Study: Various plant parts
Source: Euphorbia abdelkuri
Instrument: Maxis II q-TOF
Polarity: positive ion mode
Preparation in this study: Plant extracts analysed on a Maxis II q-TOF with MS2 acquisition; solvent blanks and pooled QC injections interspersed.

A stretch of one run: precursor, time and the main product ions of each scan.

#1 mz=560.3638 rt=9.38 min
[211.1120]=35, [225.1291]=34, [239.1776]=24, [249.1646]=29, [253.1220]=25
[267.1737]=99, [277.1595]=49, [285.1848]=42, [295.1686]=318, [296.1723]=66
[313.1793]=1000, [314.1819]=208, [315.1863]=22, [355.1920]=25

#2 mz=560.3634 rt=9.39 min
[163.1134]=24, [211.1116]=40, [225.1295]=26, [239.1035]=24, [253.1192]=48
[267.1733]=131, [268.1784]=27, [277.1569]=47, [285.1841]=41, [295.1697]=306
[296.1726]=51, [313.1792]=1000, [314.1822]=250, [315.1827]=26

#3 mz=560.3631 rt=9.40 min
[207.1187]=27, [211.1135]=35, [225.1273]=38, [237.1246]=25, [253.1240]=33
[267.1732]=108, [277.1581]=48, [285.1869]=36, [295.1688]=295, [296.1714]=56
[313.1796]=1000, [314.1821]=229, [315.1826]=22, [543.3284]=26

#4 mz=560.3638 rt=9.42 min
[107.0846]=33, [171.0795]=30, [225.1238]=45, [237.1246]=31, [239.1091]=24
[239.1745]=26, [253.1232]=29, [267.1734]=73, [277.1582]=40, [285.1828]=33
[295.1676]=295, [296.1689]=53, [313.1792]=1000, [314.1820]=222

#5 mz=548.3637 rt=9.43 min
[123.0790]=26, [207.1170]=35, [225.1268]=35, [253.1212]=39, [267.1745]=123
[268.1783]=29, [277.1567]=37, [285.1846]=36, [295.1678]=232, [296.1715]=34
[313.1790]=1000, [313.2372]=26, [314.1805]=257, [315.1824]=31

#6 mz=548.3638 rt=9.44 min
[225.1303]=20, [237.1284]=37, [251.1390]=19, [253.1270]=22, [267.1728]=88
[277.1576]=34, [285.1849]=54, [295.1695]=238, [296.1714]=42, [313.1785]=1000
[314.1812]=214, [315.1849]=35, [355.1858]=23, [531.3285]=20

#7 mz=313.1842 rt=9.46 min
[97.0642]=263, [109.1024]=413, [121.1030]=278, [123.0546]=413, [131.0802]=223
[199.1078]=392, [207.1185]=899, [225.1294]=284, [253.1297]=227, [267.1710]=655
[277.1654]=337, [285.1853]=299, [295.1683]=1000, [297.2490]=278

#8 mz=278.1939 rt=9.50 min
[91.0549]=156, [105.0694]=350, [106.0720]=47, [117.0702]=183, [129.0704]=49
[149.0233]=783, [155.0836]=98, [178.0858]=70, [179.0859]=93, [191.0837]=98
[192.0985]=45, [218.1168]=39, [233.1319]=1000, [234.1362]=211

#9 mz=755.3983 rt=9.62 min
[121.0637]=440, [311.1655]=1000, [392.2178]=547, [393.2095]=547, [441.2005]=347
[452.2202]=407, [503.1107]=560, [579.2690]=366, [594.8017]=340, [597.3060]=347
[615.3088]=347, [650.3508]=413, [651.2737]=373, [711.9499]=380

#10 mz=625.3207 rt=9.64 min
[107.0478]=37, [131.0499]=42, [141.0710]=65, [207.1168]=34, [225.1264]=46
[235.1117]=167, [253.1245]=38, [267.1745]=61, [295.1690]=161, [296.1710]=35
[313.1800]=1000, [314.1833]=203, [355.1907]=56, [625.3140]=71

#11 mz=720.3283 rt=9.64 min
[115.0527]=76, [209.0961]=34, [311.1671]=55, [312.1649]=48, [333.1473]=133
[365.1754]=58, [393.1662]=500, [394.1700]=109, [559.2444]=357, [560.2475]=163
[619.2655]=771, [620.2691]=328, [621.2739]=102, [720.3192]=1000

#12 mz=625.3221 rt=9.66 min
[107.0494]=41, [131.0504]=41, [141.0695]=69, [207.1176]=48, [225.1283]=40
[235.1122]=167, [267.1751]=74, [277.1585]=42, [295.1687]=178, [296.1715]=38
[313.1800]=1000, [314.1830]=230, [355.1881]=41, [625.3145]=66

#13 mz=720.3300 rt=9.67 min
[115.0527]=49, [209.0978]=31, [311.1643]=62, [312.1684]=31, [333.1455]=162
[393.1674]=510, [394.1706]=130, [559.2451]=368, [560.2491]=167, [561.2541]=36
[619.2661]=839, [620.2679]=326, [621.2689]=59, [720.3206]=1000

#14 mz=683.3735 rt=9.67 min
[107.0510]=206, [177.1310]=157, [178.1326]=177, [265.1605]=218, [267.1715]=225
[277.1564]=170, [293.1531]=1000, [295.1687]=379, [311.1664]=780, [312.1732]=347
[313.1834]=357, [373.1883]=147, [565.3211]=274, [607.4277]=160

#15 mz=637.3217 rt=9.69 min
[115.0543]=1000, [131.0484]=181, [175.0759]=65, [181.1023]=74, [195.1260]=68
[201.0880]=60, [209.0977]=357, [265.1559]=97, [283.1700]=109, [293.1547]=390
[294.1599]=110, [295.1682]=69, [311.1632]=315, [637.3124]=228

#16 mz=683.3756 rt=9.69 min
[107.0500]=303, [137.0944]=263, [177.1286]=824, [227.1032]=324, [265.1603]=192
[267.1775]=179, [275.1401]=191, [277.1503]=187, [283.1672]=184, [293.1529]=625
[294.1612]=182, [295.1726]=447, [311.1641]=1000, [313.1769]=789

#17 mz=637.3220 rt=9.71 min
[83.0470]=73, [115.0539]=1000, [116.0573]=110, [131.0485]=152, [195.1234]=73
[209.0974]=397, [210.0978]=78, [265.1577]=134, [275.1346]=81, [283.1682]=118
[293.1519]=303, [294.1574]=68, [311.1627]=305, [637.3216]=145

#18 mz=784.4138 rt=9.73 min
[88.0751]=1000, [115.0541]=226, [161.0970]=78, [209.0943]=268, [265.1566]=76
[283.1660]=72, [293.1527]=227, [311.1624]=556, [312.1676]=153, [371.1812]=78
[637.3152]=103, [638.3141]=54, [719.3163]=90, [784.4080]=309

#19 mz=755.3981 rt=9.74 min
[130.1624]=874, [131.0496]=555, [209.1010]=588, [213.0905]=521, [293.1522]=992
[309.1906]=622, [311.1650]=1000, [312.1671]=580, [313.1751]=647, [353.8214]=530
[413.1908]=597, [452.2331]=546, [663.3269]=572, [679.3106]=630

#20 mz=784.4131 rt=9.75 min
[88.0750]=1000, [115.0532]=184, [161.0982]=55, [209.0955]=261, [265.1569]=105
[283.1686]=72, [293.1552]=141, [311.1630]=474, [312.1638]=78, [353.1681]=45
[371.1867]=70, [537.2597]=40, [637.3129]=104, [719.3122]=54

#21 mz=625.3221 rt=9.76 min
[131.0500]=52, [141.0694]=71, [207.1168]=48, [225.1271]=44, [235.1118]=157
[253.1227]=48, [267.1743]=77, [277.1587]=43, [295.1687]=193, [296.1716]=41
[313.1798]=1000, [314.1827]=231, [355.1891]=61, [625.3141]=83

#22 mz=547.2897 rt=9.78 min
[91.0524]=55, [107.0490]=183, [131.0486]=200, [141.0701]=373, [142.0757]=75
[157.0648]=71, [193.1027]=62, [207.1165]=110, [217.1032]=40, [235.1115]=1000
[236.1148]=146, [280.1811]=39, [313.1848]=39, [547.2861]=87

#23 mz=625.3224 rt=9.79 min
[107.0489]=40, [131.0484]=51, [141.0703]=79, [207.1176]=51, [225.1291]=37
[235.1117]=187, [253.1230]=48, [267.1744]=85, [277.1581]=49, [295.1693]=174
[313.1803]=1000, [314.1834]=243, [355.1899]=59, [625.3148]=103

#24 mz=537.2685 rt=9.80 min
[115.0544]=1000, [116.0573]=129, [123.0435]=102, [171.0804]=111, [195.1157]=166
[209.0939]=764, [210.0992]=163, [247.1438]=119, [265.1542]=243, [275.1418]=112
[293.1503]=191, [311.1606]=952, [313.1718]=156, [314.1825]=276

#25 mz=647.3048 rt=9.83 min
[157.0622]=47, [275.1037]=49, [295.1646]=66, [311.1607]=58, [313.1788]=193
[314.1860]=72, [335.1599]=614, [336.1675]=146, [395.1825]=896, [395.2361]=75
[395.2481]=53, [396.1846]=221, [587.2816]=105, [647.2955]=1000

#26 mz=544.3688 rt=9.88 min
[195.1175]=79, [197.0928]=51, [209.1350]=43, [223.1121]=47, [225.0776]=53
[235.1094]=77, [237.1283]=137, [251.1805]=107, [269.1903]=68, [279.1735]=1000
[280.1773]=268, [281.1825]=43, [297.1851]=233, [298.1864]=81

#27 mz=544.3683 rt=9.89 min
[195.1165]=49, [197.0970]=39, [209.1327]=34, [223.1132]=29, [225.0768]=28
[235.1106]=47, [237.1270]=94, [251.1783]=120, [269.1887]=41, [279.1736]=1000
[280.1772]=232, [297.1837]=208, [298.1892]=63, [339.1962]=42

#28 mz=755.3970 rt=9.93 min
[130.1570]=154, [219.1130]=68, [220.0173]=67, [237.1669]=74, [239.1394]=69
[293.1554]=118, [298.0890]=65, [335.1571]=97, [353.1634]=122, [354.2177]=97
[508.2936]=94, [598.3063]=75, [680.3290]=70, [755.3858]=1000

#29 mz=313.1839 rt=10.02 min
[123.0806]=87, [145.1016]=57, [163.1124]=56, [173.0993]=81, [191.1046]=76
[201.0892]=74, [207.1162]=88, [225.1275]=118, [253.1209]=129, [267.1744]=58
[271.1287]=57, [285.1835]=88, [295.1676]=172, [313.1806]=1000

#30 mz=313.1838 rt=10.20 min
[121.0630]=53, [123.0783]=69, [135.0812]=51, [163.1159]=53, [183.1176]=47
[191.1096]=125, [207.1160]=76, [211.1142]=61, [225.1272]=103, [253.1208]=86
[267.1718]=107, [277.1552]=66, [295.1698]=234, [313.1794]=1000
